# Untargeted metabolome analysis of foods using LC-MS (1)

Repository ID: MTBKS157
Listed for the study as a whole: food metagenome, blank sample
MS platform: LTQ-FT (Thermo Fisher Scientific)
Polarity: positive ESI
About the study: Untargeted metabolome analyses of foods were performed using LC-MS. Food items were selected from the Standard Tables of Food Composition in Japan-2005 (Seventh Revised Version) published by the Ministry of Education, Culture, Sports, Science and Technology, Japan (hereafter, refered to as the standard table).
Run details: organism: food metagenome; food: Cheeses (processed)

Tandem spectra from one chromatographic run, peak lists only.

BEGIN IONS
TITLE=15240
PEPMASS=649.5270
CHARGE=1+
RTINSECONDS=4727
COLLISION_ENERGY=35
183.9771 100
367.2578 11
484.2573 8
507.8849 6
512.8901 11
568.9803 6
589.5609 6
626.1768 9
631.7125 64
639.7297 11
END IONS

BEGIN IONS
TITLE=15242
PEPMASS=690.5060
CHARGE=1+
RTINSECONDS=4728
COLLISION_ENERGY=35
549.5526 100
682.1084 5
END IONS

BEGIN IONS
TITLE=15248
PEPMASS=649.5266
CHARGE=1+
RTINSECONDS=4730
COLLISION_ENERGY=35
184.1191 79
219.1736 25
317.9576 32
367.1521 21
485.0488 31
509.4580 99
510.3853 35
568.7973 100
595.2785 22
632.6989 98
END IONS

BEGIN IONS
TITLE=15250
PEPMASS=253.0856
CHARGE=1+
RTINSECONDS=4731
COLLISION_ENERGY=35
129.0071 12
151.0560 81
151.8777 9
196.9079 5
207.1386 14
209.0845 6
217.2195 18
225.1777 36
235.1436 100
238.2720 9
END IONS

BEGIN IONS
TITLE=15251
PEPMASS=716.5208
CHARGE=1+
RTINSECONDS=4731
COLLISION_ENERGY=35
574.4493 18
575.5213 100
END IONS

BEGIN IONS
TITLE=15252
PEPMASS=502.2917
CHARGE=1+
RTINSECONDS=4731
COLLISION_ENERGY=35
144.9467 14
175.0985 4
180.8176 11
189.1202 4
351.2027 8
361.3813 100
484.2124 43
END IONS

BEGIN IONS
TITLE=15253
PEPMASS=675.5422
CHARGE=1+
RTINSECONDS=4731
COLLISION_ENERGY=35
535.3982 100
562.4567 49
564.3062 68
END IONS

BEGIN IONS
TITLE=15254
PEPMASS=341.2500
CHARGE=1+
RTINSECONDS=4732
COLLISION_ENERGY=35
305.1819 5
323.3337 100
END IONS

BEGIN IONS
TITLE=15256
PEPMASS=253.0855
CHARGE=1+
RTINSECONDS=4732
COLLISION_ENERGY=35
129.1086 11
149.0254 8
151.0423 100
151.9458 11
194.2097 12
211.1649 13
217.1987 40
225.2048 49
235.0904 81
237.9406 95
END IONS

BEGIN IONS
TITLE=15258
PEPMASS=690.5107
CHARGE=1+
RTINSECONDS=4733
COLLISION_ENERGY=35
487.0199 4
549.4463 100
574.6727 5
673.1003 4
END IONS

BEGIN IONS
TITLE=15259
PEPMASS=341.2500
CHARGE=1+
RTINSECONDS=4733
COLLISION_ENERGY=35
247.2038 5
323.2534 100
END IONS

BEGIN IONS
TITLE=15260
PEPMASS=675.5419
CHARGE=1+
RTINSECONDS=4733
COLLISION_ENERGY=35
246.0727 17
331.3447 19
405.1962 7
503.6512 24
535.3060 39
635.1421 44
641.0208 19
658.5309 100
END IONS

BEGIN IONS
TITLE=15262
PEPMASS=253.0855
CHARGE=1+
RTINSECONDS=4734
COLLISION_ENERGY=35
115.0370 17
151.0764 38
162.8687 21
166.8880 17
182.0683 13
185.1734 11
197.1624 18
225.1115 52
235.1619 100
238.2293 21
END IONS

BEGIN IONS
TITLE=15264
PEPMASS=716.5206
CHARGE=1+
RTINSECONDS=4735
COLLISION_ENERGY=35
434.0403 5
523.3490 3
574.8409 19
575.6480 100
699.3500 15
END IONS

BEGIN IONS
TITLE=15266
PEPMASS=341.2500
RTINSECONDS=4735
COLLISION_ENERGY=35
245.1369 3
267.0611 3
323.2568 100
END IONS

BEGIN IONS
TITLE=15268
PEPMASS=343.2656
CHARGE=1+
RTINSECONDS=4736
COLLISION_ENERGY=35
325.3575 100
END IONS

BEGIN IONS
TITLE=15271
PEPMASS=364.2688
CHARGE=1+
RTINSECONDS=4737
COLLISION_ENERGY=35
110.9351 25
152.9781 33
159.0619 35
169.1105 27
199.2243 18
236.8946 32
305.2896 34
329.0287 36
344.1428 26
346.1392 100
END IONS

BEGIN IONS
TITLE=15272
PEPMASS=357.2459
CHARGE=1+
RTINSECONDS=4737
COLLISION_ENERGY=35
171.1614 7
228.2140 12
272.9842 4
323.3021 6
341.2738 100
END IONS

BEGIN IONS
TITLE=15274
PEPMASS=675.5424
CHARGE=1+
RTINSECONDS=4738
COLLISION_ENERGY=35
364.3569 91
476.8028 46
505.1457 16
513.1139 57
534.3858 53
619.1248 35
657.8214 100
673.1176 75
END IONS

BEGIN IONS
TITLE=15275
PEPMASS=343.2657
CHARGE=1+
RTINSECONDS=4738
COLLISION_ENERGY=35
325.2334 100
END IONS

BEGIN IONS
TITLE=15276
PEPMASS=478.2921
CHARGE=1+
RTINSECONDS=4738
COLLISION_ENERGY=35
337.2343 100
460.3384 5
END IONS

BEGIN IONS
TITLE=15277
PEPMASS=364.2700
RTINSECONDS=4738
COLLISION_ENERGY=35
140.8186 13
151.1485 18
156.8367 11
193.1767 43
203.1749 12
266.3296 29
294.8953 12
329.1441 12
346.0506 100
346.9259 27
END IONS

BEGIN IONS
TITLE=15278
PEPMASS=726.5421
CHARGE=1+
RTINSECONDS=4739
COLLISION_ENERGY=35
300.9919 5
337.3519 13
365.4246 14
388.4174 5
390.4174 100
549.7328 4
585.5645 14
601.7999 4
683.3179 11
708.7264 19
END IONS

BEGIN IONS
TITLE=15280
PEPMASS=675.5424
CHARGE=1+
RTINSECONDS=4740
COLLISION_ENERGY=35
238.1681 11
313.0804 12
333.2987 24
422.4594 19
492.4047 34
545.1074 31
582.2638 17
642.3328 24
657.6098 100
658.4623 10
END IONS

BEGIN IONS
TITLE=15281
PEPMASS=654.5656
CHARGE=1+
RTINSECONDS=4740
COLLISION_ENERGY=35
355.3281 99
381.4120 22
383.4153 10
409.4712 54
521.5400 7
523.9713 4
549.5789 100
636.4990 6
637.4881 16
END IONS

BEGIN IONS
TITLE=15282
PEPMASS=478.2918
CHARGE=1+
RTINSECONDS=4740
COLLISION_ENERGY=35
337.2976 100
460.2609 6
END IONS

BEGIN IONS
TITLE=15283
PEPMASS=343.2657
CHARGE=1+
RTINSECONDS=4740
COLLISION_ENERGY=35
325.2599 100
END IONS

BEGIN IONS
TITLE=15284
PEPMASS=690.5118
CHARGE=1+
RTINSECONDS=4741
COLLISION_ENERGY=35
249.1383 3
549.5530 100
673.3849 6
END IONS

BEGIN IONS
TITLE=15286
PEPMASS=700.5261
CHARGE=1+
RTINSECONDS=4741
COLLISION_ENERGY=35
266.3137 7
364.3055 100
388.2462 3
682.6603 8
683.3610 5
END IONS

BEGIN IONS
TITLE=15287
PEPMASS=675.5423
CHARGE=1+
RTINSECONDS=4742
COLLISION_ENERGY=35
340.2853 75
386.3703 75
447.1398 44
461.2610 27
586.4471 100
657.3984 50
END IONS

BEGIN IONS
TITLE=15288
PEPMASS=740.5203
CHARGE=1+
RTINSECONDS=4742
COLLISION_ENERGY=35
599.6386 16
600.4645 100
END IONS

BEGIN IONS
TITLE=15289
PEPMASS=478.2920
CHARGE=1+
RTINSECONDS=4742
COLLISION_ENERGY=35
337.3691 100
460.2654 5
END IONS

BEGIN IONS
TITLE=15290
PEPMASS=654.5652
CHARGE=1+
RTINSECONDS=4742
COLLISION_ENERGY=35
235.1228 4
355.3275 100
381.0937 7
383.4044 31
409.4551 66
437.2633 4
549.4615 99
581.8622 5
636.4391 10
637.5024 29
END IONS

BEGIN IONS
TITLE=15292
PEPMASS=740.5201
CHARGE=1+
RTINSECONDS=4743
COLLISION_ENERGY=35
599.5560 100
END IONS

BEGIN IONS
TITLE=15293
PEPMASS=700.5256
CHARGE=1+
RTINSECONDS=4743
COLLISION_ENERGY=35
266.2512 6
266.9618 5
337.3823 28
364.3726 100
420.1409 3
682.8124 7
END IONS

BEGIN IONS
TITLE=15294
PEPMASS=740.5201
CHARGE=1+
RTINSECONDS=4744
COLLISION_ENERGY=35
600.3802 100
END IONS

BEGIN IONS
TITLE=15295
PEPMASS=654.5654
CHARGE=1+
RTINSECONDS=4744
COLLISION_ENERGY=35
237.9433 4
353.3780 4
355.3936 95
381.3593 18
383.4736 18
409.3506 43
521.6100 8
549.4885 100
636.6129 6
637.5726 20
END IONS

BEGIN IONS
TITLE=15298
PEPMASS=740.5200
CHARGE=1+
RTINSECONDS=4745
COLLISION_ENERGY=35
599.5946 100
END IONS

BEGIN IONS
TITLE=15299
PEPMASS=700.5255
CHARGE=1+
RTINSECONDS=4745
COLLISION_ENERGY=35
337.3729 23
364.3380 100
682.5129 8
683.2806 5
END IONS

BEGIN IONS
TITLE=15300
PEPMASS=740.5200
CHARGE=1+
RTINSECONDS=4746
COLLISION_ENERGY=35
599.5492 17
600.6435 100
END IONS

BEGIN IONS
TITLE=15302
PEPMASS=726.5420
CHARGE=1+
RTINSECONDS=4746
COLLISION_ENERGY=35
292.1799 8
337.3851 21
364.2623 5
390.4152 100
573.4331 4
585.5214 15
696.7875 14
702.9324 8
707.4479 4
708.5330 40
END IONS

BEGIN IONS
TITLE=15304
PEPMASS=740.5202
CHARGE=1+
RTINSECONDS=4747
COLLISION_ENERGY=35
599.5735 100
END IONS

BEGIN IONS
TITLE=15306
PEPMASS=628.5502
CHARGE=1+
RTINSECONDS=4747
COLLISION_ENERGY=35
326.9996 6
355.2584 77
383.4104 35
411.8928 6
523.5758 100
END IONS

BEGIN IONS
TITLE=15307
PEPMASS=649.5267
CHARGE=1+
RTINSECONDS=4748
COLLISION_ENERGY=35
183.9356 68
330.8629 62
466.4606 42
551.5444 40
631.1916 100
632.0364 24
END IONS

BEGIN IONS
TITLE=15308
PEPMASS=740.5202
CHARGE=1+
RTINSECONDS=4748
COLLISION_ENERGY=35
397.0202 3
595.5616 3
600.5722 9
601.5270 100
END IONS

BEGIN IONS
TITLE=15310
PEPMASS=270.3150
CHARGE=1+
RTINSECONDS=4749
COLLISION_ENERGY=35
84.9258 15
113.1489 12
119.9355 13
120.8867 9
123.0315 14
169.0736 25
197.9701 17
212.1391 23
213.2445 14
261.2439 100
END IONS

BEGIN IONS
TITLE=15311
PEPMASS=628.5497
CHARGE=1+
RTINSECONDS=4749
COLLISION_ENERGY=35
327.2228 13
355.3115 92
383.3667 60
411.3614 5
523.5044 100
589.0594 6
END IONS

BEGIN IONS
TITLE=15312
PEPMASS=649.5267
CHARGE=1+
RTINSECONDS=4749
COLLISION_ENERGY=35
184.0156 100
503.2923 7
508.6912 30
517.9061 8
559.1263 12
600.2924 21
614.4691 21
631.3831 60
631.9924 13
635.5639 9
END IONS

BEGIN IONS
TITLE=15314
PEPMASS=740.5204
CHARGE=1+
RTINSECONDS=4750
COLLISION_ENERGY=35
405.9849 7
523.4279 9
599.5928 17
600.6348 5
601.5203 100
END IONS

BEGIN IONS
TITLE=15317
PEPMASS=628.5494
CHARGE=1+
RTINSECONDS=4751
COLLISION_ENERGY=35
327.3279 10
355.3464 63
383.3116 41
411.3727 5
495.2333 3
523.5615 100
END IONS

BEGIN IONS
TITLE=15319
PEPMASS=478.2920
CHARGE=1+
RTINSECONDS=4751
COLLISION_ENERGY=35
337.2541 17
338.3897 100
461.3312 10
END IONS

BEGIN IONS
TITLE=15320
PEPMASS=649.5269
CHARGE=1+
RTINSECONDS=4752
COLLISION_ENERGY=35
184.1835 49
309.9425 59
630.4967 41
631.5549 100
END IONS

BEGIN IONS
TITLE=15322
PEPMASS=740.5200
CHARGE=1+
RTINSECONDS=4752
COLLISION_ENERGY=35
599.5463 3
600.9908 25
601.6835 100
END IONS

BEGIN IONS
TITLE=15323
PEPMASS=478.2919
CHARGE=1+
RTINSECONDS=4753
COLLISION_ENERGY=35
338.3562 100
461.2625 13
END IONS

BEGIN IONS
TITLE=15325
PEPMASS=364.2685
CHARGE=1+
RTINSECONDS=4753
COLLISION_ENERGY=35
134.8788 8
165.1116 22
189.1951 7
235.2870 12
306.3459 8
320.0561 6
333.1598 18
340.7014 6
346.1995 100
347.2341 20
END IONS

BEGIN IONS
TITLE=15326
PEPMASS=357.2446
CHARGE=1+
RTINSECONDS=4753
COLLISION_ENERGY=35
228.1436 3
247.2518 6
251.3065 12
265.3203 10
300.8221 4
310.2296 3
341.2169 100
341.9317 3
END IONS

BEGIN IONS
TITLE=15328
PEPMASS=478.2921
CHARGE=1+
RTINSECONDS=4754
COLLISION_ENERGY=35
337.1944 11
338.3274 100
461.3547 7
END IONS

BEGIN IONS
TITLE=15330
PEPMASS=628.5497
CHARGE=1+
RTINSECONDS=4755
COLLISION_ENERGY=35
327.2131 6
355.2330 46
356.4127 41
383.4115 21
384.3611 26
474.9897 12
523.6118 33
524.6108 100
593.4702 5
611.2589 7
END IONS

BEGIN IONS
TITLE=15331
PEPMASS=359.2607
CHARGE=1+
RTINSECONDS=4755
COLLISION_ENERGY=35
156.8808 3
227.9940 6
247.1435 4
251.1964 20
265.2539 5
341.3271 100
END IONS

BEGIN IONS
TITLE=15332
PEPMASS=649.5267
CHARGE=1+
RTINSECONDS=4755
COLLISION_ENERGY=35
184.0970 80
380.9752 26
405.1699 19
509.4974 73
512.6607 19
544.2543 20
545.1260 30
568.8668 100
620.6072 20
633.0685 31
END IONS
